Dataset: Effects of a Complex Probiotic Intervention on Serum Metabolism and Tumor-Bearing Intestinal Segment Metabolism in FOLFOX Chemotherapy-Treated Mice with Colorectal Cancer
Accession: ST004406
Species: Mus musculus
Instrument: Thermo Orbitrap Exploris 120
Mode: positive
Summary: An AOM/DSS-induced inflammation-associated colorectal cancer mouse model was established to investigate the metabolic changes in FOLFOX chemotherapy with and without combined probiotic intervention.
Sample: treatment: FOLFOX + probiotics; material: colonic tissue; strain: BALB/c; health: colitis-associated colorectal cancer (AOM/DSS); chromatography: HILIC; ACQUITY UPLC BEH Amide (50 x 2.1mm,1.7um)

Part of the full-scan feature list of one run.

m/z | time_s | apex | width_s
188.176 | 192 | 3.3e6 | 10
143.081 | 192 | 2.6e6 | 3
118.086 | 192 | 2.2e6 | 12
165.051 | 192 | 1.7e6 | 13
199.119 | 192 | 1.3e6 | 3
140.002 | 192 | 9.2e5 | 13
181.028 | 192 | 7.7e5 | 13
298.813 | 192 | 7.4e5 | 12
104.070 | 192 | 6.7e5 | 6
156.149 | 192 | 5.0e5 | 14
714.860 | 192 | 5.0e5 | 3
99.092 | 192 | 4.1e5 | 9
267.108 | 192 | 3.9e5 | 4
146.165 | 193 | 2.7e6 | 14
74.096 | 193 | 1.2e6 | 9
207.097 | 193 | 9.7e5 | 3
97.076 | 193 | 8.5e5 | 8
375.199 | 193 | 4.4e5 | 7
127.123 | 193 | 4.0e5 | 12
225.207 | 193 | 3.7e5 | 9
216.868 | 193 | 3.5e5 | 10
283.009 | 193 | 3.4e5 | 3
516.314 | 193 | 3.2e5 | 3
109.076 | 194 | 3.1e6 | 6
121.105 | 194 | 2.4e6 | 10
230.186 | 194 | 1.4e6 | 5
245.161 | 194 | 1.1e6 | 5
216.123 | 194 | 7.0e5 | 3
234.133 | 194 | 4.4e5 | 3
274.274 | 194 | 4.3e5 | 9
88.112 | 194 | 3.8e5 | 10
195.881 | 194 | 3.7e5 | 12
162.899 | 194 | 3.5e5 | 13
127.100 | 194 | 3.3e5 | 5
90.091 | 194 | 2.9e5 | 11
160.901 | 195 | 2.5e6 | 14
162.112 | 195 | 2.4e6 | 4
83.060 | 195 | 2.1e6 | 8
241.155 | 195 | 1.8e6 | 13
145.108 | 195 | 1.8e6 | 8
171.149 | 195 | 7.6e5 | 14
160.108 | 195 | 6.5e5 | 4
320.164 | 195 | 1.2e6 | 3
144.982 | 195 | 8.4e5 | 7
215.139 | 195 | 7.5e5 | 8
222.988 | 195 | 5.2e5 | 3
315.177 | 195 | 4.6e5 | 4
150.058 | 195 | 3.7e5 | 14
84.081 | 195 | 3.3e5 | 12
182.081 | 195 | 3.2e5 | 12
124.024 | 195 | 3.1e5 | 12
152.070 | 195 | 3.1e5 | 7
114.055 | 195 | 2.9e5 | 8
136.062 | 195 | 2.8e5 | 8
260.944 | 195 | 2.7e5 | 3
129.066 | 195 | 2.7e5 | 4
147.076 | 196 | 3.3e6 | 4
103.050 | 196 | 3.2e6 | 4
128.070 | 196 | 1.2e6 | 5
89.107 | 196 | 9.1e5 | 8
258.145 | 196 | 7.0e5 | 3
292.175 | 196 | 5.6e5 | 3
314.171 | 196 | 4.1e5 | 4
276.166 | 197 | 2.4e6 | 3
114.066 | 197 | 1.6e6 | 12
317.193 | 197 | 1.5e6 | 4
213.123 | 197 | 1.2e6 | 4
72.081 | 197 | 1.1e6 | 9
182.092 | 197 | 8.2e5 | 2
396.721 | 197 | 6.0e5 | 3
357.224 | 197 | 5.8e5 | 4
86.096 | 197 | 5.6e5 | 8
347.156 | 197 | 5.4e5 | 2
331.209 | 197 | 5.4e5 | 4
86.060 | 197 | 4.8e5 | 3
310.176 | 197 | 4.7e5 | 6
322.212 | 197 | 4.5e5 | 3
326.207 | 197 | 4.4e5 | 4
270.121 | 197 | 4.2e5 | 3
177.087 | 197 | 3.9e5 | 3
312.192 | 197 | 3.9e5 | 3
402.246 | 197 | 3.6e5 | 3
255.145 | 197 | 3.4e5 | 12
74.071 | 197 | 3.2e5 | 9
144.927 | 197 | 2.1e6 | 3
322.187 | 197 | 2.1e6 | 3
257.124 | 197 | 1.2e6 | 2
116.082 | 197 | 1.1e6 | 4
188.128 | 197 | 9.4e5 | 3
78.956 | 197 | 8.6e5 | 3
329.182 | 197 | 4.8e5 | 4
157.083 | 197 | 4.0e5 | 3
99.055 | 197 | 3.0e5 | 4
345.947 | 198 | 3.5e6 | 2
279.975 | 198 | 3.4e6 | 3
361.978 | 198 | 2.2e6 | 3
174.011 | 198 | 1.4e6 | 3
387.235 | 198 | 1.3e6 | 2
427.949 | 198 | 1.1e6 | 2
451.911 | 198 | 1.0e6 | 2
144.048 | 198 | 5.4e5 | 6
266.923 | 198 | 4.1e5 | 9
122.071 | 198 | 3.6e5 | 5
373.256 | 198 | 2.7e5 | 3
256.014 | 199 | 2.6e6 | 3
403.988 | 199 | 2.4e6 | 3
380.027 | 199 | 2.1e6 | 3
202.969 | 199 | 1.5e6 | 6
254.147 | 199 | 8.6e5 | 4
308.933 | 199 | 8.1e5 | 5
262.122 | 199 | 7.4e5 | 3
443.981 | 199 | 7.0e5 | 3
467.942 | 199 | 7.0e5 | 3
533.912 | 199 | 4.0e5 | 3
378.921 | 199 | 4.0e5 | 7
120.966 | 199 | 3.8e5 | 7
106.971 | 199 | 3.3e5 | 9
287.070 | 199 | 3.0e6 | 2
702.974 | 199 | 2.9e6 | 3
516.987 | 199 | 2.7e6 | 3
644.933 | 199 | 2.6e6 | 3
540.948 | 199 | 2.5e6 | 3
438.916 | 199 | 2.2e6 | 6
679.013 | 199 | 2.1e6 | 3
622.951 | 199 | 1.8e6 | 4
578.961 | 199 | 1.8e6 | 3
458.945 | 199 | 1.8e6 | 4
462.030 | 199 | 1.6e6 | 3
376.942 | 199 | 1.6e6 | 5
520.919 | 199 | 1.5e6 | 5
390.994 | 199 | 1.4e6 | 4
144.985 | 199 | 1.4e6 | 5
726.936 | 199 | 1.4e6 | 3
784.977 | 199 | 1.3e6 | 3
254.983 | 199 | 1.3e6 | 3
472.997 | 199 | 1.3e6 | 3
704.953 | 199 | 1.2e6 | 3
518.966 | 199 | 1.2e6 | 3
646.912 | 199 | 1.2e6 | 4
624.930 | 199 | 1.1e6 | 4
366.975 | 199 | 1.1e6 | 4
542.927 | 199 | 1.0e6 | 5
146.019 | 199 | 9.9e5 | 6
586.891 | 199 | 9.8e5 | 5
728.914 | 199 | 9.3e5 | 3
808.939 | 199 | 8.8e5 | 3
460.924 | 199 | 8.6e5 | 5
602.922 | 199 | 7.8e5 | 3
668.894 | 199 | 7.6e5 | 3
482.906 | 199 | 7.5e5 | 5
544.033 | 199 | 7.3e5 | 3
520.945 | 199 | 7.1e5 | 4
786.955 | 199 | 7.0e5 | 3
270.978 | 199 | 6.2e5 | 4
448.978 | 199 | 6.0e5 | 3
626.910 | 199 | 5.8e5 | 4
242.961 | 199 | 5.4e5 | 5
650.000 | 199 | 5.3e5 | 3
660.964 | 199 | 5.3e5 | 3
788.934 | 199 | 5.0e5 | 3
730.894 | 199 | 4.7e5 | 3
810.917 | 199 | 4.6e5 | 3
228.021 | 199 | 4.4e5 | 3
390.937 | 199 | 4.3e5 | 5
708.914 | 199 | 3.8e5 | 4
172.979 | 199 | 3.7e5 | 3
588.870 | 199 | 3.7e5 | 7
135.003 | 199 | 3.4e5 | 7
812.897 | 199 | 3.4e5 | 3
673.959 | 199 | 3.3e5 | 3
271.973 | 199 | 3.0e5 | 3
814.876 | 199 | 2.7e5 | 3
158.030 | 200 | 3.2e6 | 3
328.035 | 200 | 3.1e6 | 3
528.014 | 200 | 3.0e6 | 3
404.001 | 200 | 2.8e6 | 2
155.056 | 200 | 2.7e6 | 3
610.017 | 200 | 2.5e6 | 3
387.969 | 200 | 2.3e6 | 4
317.080 | 200 | 1.7e6 | 3
551.975 | 200 | 1.7e6 | 3
177.037 | 200 | 1.5e6 | 3
469.972 | 200 | 1.4e6 | 3
692.020 | 200 | 1.4e6 | 3
192.014 | 200 | 1.3e6 | 3
410.038 | 200 | 1.2e6 | 3
529.993 | 200 | 1.2e6 | 3
633.978 | 200 | 1.1e6 | 3
447.990 | 200 | 9.8e5 | 3
611.995 | 200 | 8.7e5 | 3
449.969 | 200 | 8.4e5 | 4
706.932 | 200 | 7.5e5 | 3
564.909 | 200 | 7.2e5 | 5
289.099 | 200 | 7.1e5 | 3
695.978 | 200 | 6.1e5 | 2
137.045 | 200 | 6.0e5 | 4
365.987 | 200 | 5.5e5 | 3
715.982 | 200 | 5.4e5 | 3
90.976 | 200 | 4.9e5 | 4
172.030 | 200 | 4.6e5 | 3
